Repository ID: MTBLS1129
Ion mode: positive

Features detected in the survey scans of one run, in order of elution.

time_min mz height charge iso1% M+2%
7.58 601.517 2.7e3 - - -
7.58 605.549 1.2e4 1 38 -
7.58 259.170 1.1e4 1 19 -
7.58 627.533 1.1e4 1 39 -
7.58 717.683 9.1e3 - - -
7.58 718.539 5.2e3 - - -
7.58 203.179 4.5e3 - - -
7.58 191.179 3.5e3 - - -
7.58 724.508 3.2e3 - - -
7.58 443.120 3.2e3 - - -
7.58 189.124 2.7e3 - - -
7.59 235.169 2.0e4 - - -
7.59 118.065 1.9e4 - - -
7.59 687.388 1.7e4 1 42 40
7.59 802.534 1.6e4 1 36 -
7.59 565.312 1.5e4 1 27 8
7.59 603.534 1.4e4 1 39 -
7.59 756.551 1.3e4 1 27 -
7.59 727.570 1.2e4 - - -
7.59 411.180 1.2e4 1 23 -
7.59 744.556 1.2e4 1 33 -
7.59 834.597 1.1e4 1 45 27
7.59 705.588 1.1e4 1 35 -
7.59 359.166 1.0e4 - - -
7.59 207.136 1.0e4 1 15 -
7.59 703.573 8.2e3 1 40 -
7.59 734.567 8.0e3 - - -
7.59 725.555 7.7e3 1 66 -
7.59 766.558 6.3e3 - - -
7.59 768.565 6.0e3 - - -
7.59 757.373 6.0e3 1 39 -
7.59 245.227 5.9e3 - - -
7.59 223.170 5.3e3 - - -
7.59 755.369 5.2e3 1 40 -
7.59 790.553 4.6e3 1 32 -
7.59 358.164 4.5e3 - - -
7.59 115.054 4.4e3 - - -
7.59 592.467 4.3e3 1 33 -
7.59 876.569 4.2e3 1 48 -
7.59 177.162 4.1e3 - - -
7.59 131.084 4.1e3 - - -
7.59 249.185 4.0e3 - - -
7.59 739.398 4.0e3 - - -
7.59 135.117 3.8e3 - - -
7.59 209.153 3.6e3 - - -
7.59 614.456 3.4e3 - - -
7.59 91.053 3.3e3 - - -
7.59 171.116 3.3e3 - - -
7.59 121.100 3.3e3 - - -
7.59 629.548 3.1e3 1 40 -
7.59 346.273 3.1e3 - - -
7.59 428.172 2.9e3 - - -
7.59 193.123 2.9e3 - - -
7.59 653.438 2.8e3 1 57 -
7.59 161.095 2.6e3 - - -
7.59 151.147 2.6e3 - - -
7.59 175.147 2.5e3 - - -
7.59 105.070 2.5e3 - - -
7.59 794.589 2.5e3 - - -
7.59 145.101 2.4e3 - - -
7.59 414.268 2.4e3 - - -
7.59 788.613 1.7e4 1 34 -
7.59 812.613 9.3e3 - - -
7.59 850.554 9.2e3 1 39 22
7.59 577.520 8.2e3 1 47 -
7.59 675.431 8.1e3 - - -
7.59 417.198 7.9e3 1 21 -
7.59 833.649 6.5e3 - - -
7.59 798.548 5.5e3 1 24 -
7.59 271.279 5.3e3 - - -
7.59 128.061 5.2e3 - - -
7.59 223.167 4.3e3 - - -
7.59 776.517 3.5e3 - - -
7.59 854.561 3.3e3 1 48 -
7.59 724.518 3.1e3 - - -
7.59 167.106 2.6e3 - - -
7.59 575.505 2.6e3 - - -
7.59 147.117 2.6e3 - - -
7.59 657.251 2.5e3 - - -
7.60 365.160 7.7e3 - - -
7.60 813.682 4.1e3 1 48 30
7.60 485.187 3.7e3 - - -
7.60 386.254 2.8e3 1 42 -
7.60 785.652 2.6e3 - - -
7.60 480.344 1.4e4 1 22 -
7.60 645.298 6.8e3 1 29 -
7.60 522.395 2.5e3 - - -
7.60 407.260 2.4e3 - - -
7.61 429.155 4.1e3 - - -
7.61 502.328 3.3e3 - - -
7.61 472.357 2.6e3 - - -
7.61 313.272 1.2e4 1 21 -
7.61 633.521 4.7e3 1 39 -
7.62 425.287 8.9e3 1 22 -
7.62 280.095 3.8e3 - - -
7.62 482.362 2.9e3 - - -
7.62 167.991 2.4e3 - - -
7.63 536.466 6.5e3 1 32 -
7.63 740.481 2.8e3 - - -
7.63 185.117 4.1e3 - - -
7.63 544.373 3.6e3 - - -
7.63 399.770 2.8e3 - - -
7.64 189.114 2.5e3 - - -
7.65 811.668 4.4e3 - - -
7.65 516.390 2.9e3 - - -
7.65 163.097 2.6e3 - - -
7.65 524.401 2.5e3 - - -
7.65 174.127 3.7e3 - - -
7.65 111.091 3.1e3 - - -
7.65 384.310 2.5e3 - - -
7.65 622.446 2.4e3 - - -
7.66 524.409 2.7e3 - - -
7.66 369.209 9.5e3 - - -
7.67 387.182 1.4e4 1 19 30
7.67 506.360 4.0e3 - - -
7.67 336.325 2.9e3 - - -
7.67 375.225 1.3e4 - - -
7.68 338.340 4.8e3 - - -
7.68 443.214 3.1e3 - - -
7.68 259.242 2.6e3 - - -
7.68 909.543 2.5e3 - - -
7.68 588.438 4.6e3 1 40 -
7.68 610.416 3.8e3 - - -
7.68 189.164 3.3e3 - - -
7.69 727.568 1.6e4 1 38 7
7.69 725.554 1.2e4 - - -
7.69 798.544 9.9e3 1 32 -
7.69 344.242 9.6e3 1 28 13
7.69 360.221 8.5e3 - - -
7.69 639.389 8.2e3 1 40 52
7.69 835.661 6.6e3 - - -
7.69 824.554 6.2e3 1 34 26
7.69 854.561 5.8e3 1 41 18
7.69 341.160 5.8e3 - - -
7.69 362.244 4.3e3 - - -
7.69 303.218 4.0e3 - - -
7.69 175.146 3.9e3 - - -
7.69 878.580 3.8e3 1 38 39
7.69 161.132 3.4e3 - - -
7.69 193.159 3.1e3 - - -
7.69 207.173 3.0e3 - - -
7.69 179.142 2.9e3 - - -
7.69 147.118 2.7e3 - - -
7.69 792.580 2.6e3 - - -
7.69 689.404 2.6e3 - - -
7.69 850.552 1.7e4 1 39 20
7.69 834.598 1.6e4 1 42 23
7.69 546.486 1.1e4 1 35 -
7.69 833.647 1.0e4 - - -
7.69 393.199 9.8e3 1 19 -
7.69 766.563 9.5e3 1 35 -
7.69 335.163 8.7e3 1 19 -
7.69 876.569 8.7e3 1 41 -
7.69 494.316 8.7e3 - - -
7.69 707.375 7.6e3 - - -
7.69 461.186 6.0e3 1 22 -
7.69 776.518 5.8e3 1 34 -
7.69 723.499 4.8e3 - - -
7.69 782.851 3.9e3 - - -
7.69 794.591 3.2e3 - - -
7.69 741.553 3.0e3 - - -
7.69 365.201 3.0e3 - - -
7.69 147.115 3.0e3 - - -
7.69 742.550 2.9e3 - - -
7.69 870.520 2.6e3 - - -
7.69 769.568 2.5e3 - - -
7.69 473.141 2.5e3 - - -
7.69 775.363 2.5e3 - - -
7.69 844.527 2.5e3 - - -
7.70 437.194 7.3e3 1 25 -
7.70 832.579 4.9e3 - - -
7.70 709.375 3.1e3 - - -
7.70 334.166 2.9e3 - - -
7.70 455.170 2.6e3 - - -
7.70 626.393 4.6e3 - - -
7.70 414.271 3.6e3 - - -
7.71 622.436 3.0e3 - - -
7.72 357.299 4.3e3 - - -
7.72 538.343 7.1e3 - - -
7.72 407.319 5.1e3 1 25 -
7.72 909.546 2.7e3 1 52 -
7.73 429.299 6.8e3 1 28 -
7.73 716.548 5.7e3 1 31 -
7.73 401.283 4.3e3 - - -
7.73 308.293 4.3e3 - - -
7.73 218.151 3.6e3 - - -
7.73 199.188 8.0e3 - - -
7.73 338.344 5.3e3 - - -
7.73 745.559 3.9e3 - - -
7.74 415.235 6.4e3 1 31 -
7.74 353.265 5.7e3 - - -
7.74 722.508 3.8e3 - - -
7.74 399.256 3.0e3 - - -
7.75 190.107 2.4e3 - - -
7.77 672.530 5.3e3 1 42 -
7.77 142.988 4.9e3 - - -
7.77 515.358 3.2e3 - - -
7.78 621.439 1.3e4 - - -
7.78 709.493 5.2e3 - - -
7.78 383.278 4.5e3 - - -
7.78 284.910 4.0e3 1 20 -
7.78 236.073 3.9e3 - - -
7.78 628.502 7.1e3 - - -
7.79 665.465 8.8e3 1 24 -
7.79 217.104 8.0e3 - - -
7.79 258.130 2.9e3 - - -
7.79 489.361 8.9e3 - - -
7.79 210.127 8.5e3 1 19 -
7.79 510.355 5.0e3 1 25 -
7.79 281.216 3.2e3 - - -
7.80 281.212 3.3e3 - - -
7.80 584.473 8.1e3 1 26 -
7.80 559.132 3.4e3 - - -
7.80 589.435 2.4e3 - - -
7.81 552.402 1.6e4 1 26 -
7.81 337.104 4.5e3 - - -
7.81 331.263 7.0e3 - - -
7.81 574.384 6.7e3 1 30 -
7.81 280.098 4.2e3 - - -
7.81 362.237 3.8e3 - - -
7.82 125.085 1.1e4 - - -
7.82 91.008 2.9e3 - - -
7.82 375.227 7.0e3 1 20 -
7.82 441.251 5.7e3 1 29 27
7.82 766.534 5.5e3 1 35 -
7.82 545.402 2.7e3 - - -
7.83 379.283 1.7e4 1 18 -
7.83 357.299 1.5e4 1 20 -
7.83 265.253 1.1e4 1 17 -
7.83 536.371 8.9e3 - - -
7.83 540.446 8.1e3 1 26 -
7.83 236.073 4.0e3 - - -
7.83 558.353 3.6e3 - - -
7.83 746.572 3.5e3 - - -
7.83 400.304 4.7e3 - - -
7.84 538.483 7.2e3 1 28 -
7.84 501.375 4.4e3 1 49 -
7.85 578.417 2.0e4 1 26 -
7.85 351.226 8.4e3 1 21 -
7.85 600.399 7.7e3 1 35 -
7.85 345.208 5.7e3 - - -
7.85 496.421 5.6e3 1 28 -
7.85 280.095 4.5e3 - - -
7.85 419.217 2.5e3 - - -
7.86 91.505 1.3e4 - - -
7.86 125.086 1.1e4 - - -
7.86 457.350 6.0e3 1 31 -
7.86 100.957 5.8e3 - - -
7.86 484.470 3.4e3 1 35 -
7.86 289.250 3.1e3 - - -
7.86 452.397 3.0e3 - - -
7.86 764.521 2.7e3 - - -
7.87 371.102 1.4e4 1 33 21
7.87 167.987 3.9e3 - - -
7.87 740.518 2.7e3 - - -
7.87 355.067 1.1e4 1 33 -
7.87 387.305 6.5e3 1 24 -
7.87 575.110 3.9e3 - - -
7.87 835.663 2.7e3 - - -
7.87 391.342 2.6e3 - - -
7.87 724.518 2.5e3 - - -
7.87 435.368 2.4e3 - - -
7.88 165.990 9.1e3 - - -
7.88 555.320 4.1e3 1 35 -
7.88 576.107 2.5e3 - - -
7.88 271.151 2.4e3 - - -
7.88 767.543 2.6e3 - - -
7.89 334.308 2.4e3 - - -
7.89 369.298 3.7e3 - - -
7.90 628.535 2.7e3 - - -
7.90 271.158 2.5e3 - - -
7.90 140.996 1.4e4 - - -
7.90 69.994 3.2e3 - - -
7.91 98.961 1.5e4 - - -
7.91 143.959 9.4e3 - - -
7.91 186.981 7.1e3 - - -
7.91 220.026 3.7e3 - - -
7.91 100.510 5.3e3 - - -
7.92 627.529 5.1e3 - - -
7.93 236.073 5.0e3 - - -
7.93 248.055 3.1e3 - - -
7.93 112.018 2.6e3 - - -
7.93 99.513 1.3e4 - - -
7.93 118.122 1.1e4 - - -
7.93 217.104 9.3e3 - - -
7.94 361.234 1.8e4 - - -
7.94 473.364 3.0e3 - - -
7.94 229.139 7.1e3 - - -
7.94 142.988 6.5e3 - - -
7.94 245.099 2.7e3 - - -
7.95 328.319 4.6e3 - - -
7.95 560.413 4.4e3 - - -
7.95 184.986 1.8e4 1 8 -
7.95 428.335 1.0e4 1 27 -
7.95 145.954 4.2e3 - - -
7.95 258.130 3.1e3 - - -
7.96 189.113 3.6e3 - - -
7.96 604.435 6.2e3 1 46 -
7.96 230.141 3.0e3 - - -
7.96 764.535 2.6e3 - - -
7.97 472.362 9.3e3 - - -
7.97 384.309 4.2e3 - - -
7.98 538.331 1.3e4 - - -
7.98 111.020 5.3e3 - - -
7.98 220.023 4.0e3 - - -
7.98 282.281 2.5e3 - - -
7.99 536.408 1.1e4 - - -
7.99 558.391 4.4e3 - - -
7.99 559.386 3.3e3 - - -
7.99 558.385 4.1e3 - - -
8.00 460.270 4.2e3 - - -
8.00 667.563 2.6e3 - - -
8.01 332.335 1.3e4 - - -
8.01 393.213 1.1e4 - - -
8.01 280.098 8.4e3 - - -
8.01 382.318 3.3e3 - - -
8.01 333.278 1.8e4 - - -
8.01 377.241 1.2e4 1 23 -
8.01 564.339 7.3e3 - - -
8.01 678.506 5.4e3 1 34 -
8.01 811.665 5.2e3 - - -
8.01 727.569 4.6e3 - - -
8.01 383.279 4.4e3 - - -
8.01 813.681 3.4e3 - - -
8.01 868.543 2.8e3 - - -
8.01 371.224 2.6e3 - - -
8.02 562.423 1.4e4 1 31 -
8.02 781.553 1.4e4 - - -
8.02 518.357 1.3e4 1 26 -
8.02 389.198 1.2e4 1 22 40
8.02 758.563 1.1e4 - - -
8.02 584.405 5.8e3 1 31 -
8.02 722.511 3.3e3 - - -
8.02 762.588 8.0e3 - - -
8.02 540.339 3.2e3 - - -
8.02 893.558 2.9e3 - - -
8.02 321.313 2.7e3 - - -
8.03 422.301 7.6e3 1 25 11
8.03 591.380 7.6e3 1 33 -
8.03 360.322 3.7e3 - - -
8.03 406.534 3.0e3 - - -
8.03 282.281 2.7e3 - - -
8.03 709.488 4.1e3 1 32 -
8.03 718.540 4.1e3 - - -
8.04 746.569 3.7e3 - - -
8.04 229.139 6.9e3 - - -
8.04 522.388 6.4e3 1 22 -
8.04 258.133 3.0e3 - - -
8.04 230.141 2.9e3 - - -
8.04 329.271 2.8e3 - - -
8.05 118.122 1.0e4 - - -
8.05 217.104 7.5e3 - - -
8.05 622.444 2.7e3 - - -
8.06 544.370 3.3e3 - - -
8.06 759.633 3.2e3 - - -
8.07 704.522 1.7e4 - - -
8.07 184.072 7.9e3 - - -
8.07 833.586 6.2e3 - - -
8.07 466.534 3.1e3 1 45 -
8.08 540.534 1.8e4 1 32 -
8.08 104.107 1.0e4 - - -
8.08 893.556 3.1e3 1 41 -
8.08 765.515 2.7e3 - - -
8.09 746.595 3.3e3 - - -
8.09 473.263 3.0e3 - - -
8.09 706.599 2.5e3 - - -
8.09 867.541 5.6e3 - - -
8.09 638.452 2.9e3 1 37 -
8.10 889.525 4.4e3 - - -
8.10 835.662 3.7e3 - - -
8.10 837.492 2.8e3 - - -
8.10 713.445 5.3e3 1 39 -
8.12 705.523 5.5e3 - - -
8.12 236.073 4.8e3 - - -
8.12 590.356 3.2e3 - - -
8.13 588.438 1.3e4 1 28 -
8.13 568.373 1.3e4 1 33 -
8.13 863.508 3.6e3 1 50 -
8.13 339.287 5.4e3 1 24 -
8.13 271.158 2.6e3 - - -
8.14 610.420 1.6e4 1 28 -
8.14 538.342 9.4e3 1 19 -
8.14 796.514 3.6e3 - - -
8.14 824.553 3.3e3 - - -
8.14 625.390 1.9e4 1 32 9
8.14 832.581 1.7e4 - - -
8.14 702.560 1.6e4 - - -
8.14 834.596 1.5e4 1 44 22
8.14 380.208 1.4e4 1 21 36
8.14 850.552 1.1e4 1 38 25
8.14 820.517 1.1e4 1 37 17
8.14 339.182 9.3e3 1 21 34
8.14 872.535 8.6e3 1 33 -
8.14 782.851 8.0e3 - - -
8.14 846.523 7.7e3 1 37 -
8.14 794.505 6.9e3 1 51 -
8.14 770.500 6.7e3 1 41 -
8.14 790.541 6.3e3 1 67 -
8.14 798.542 6.1e3 - - -
8.14 437.196 5.2e3 1 26 -
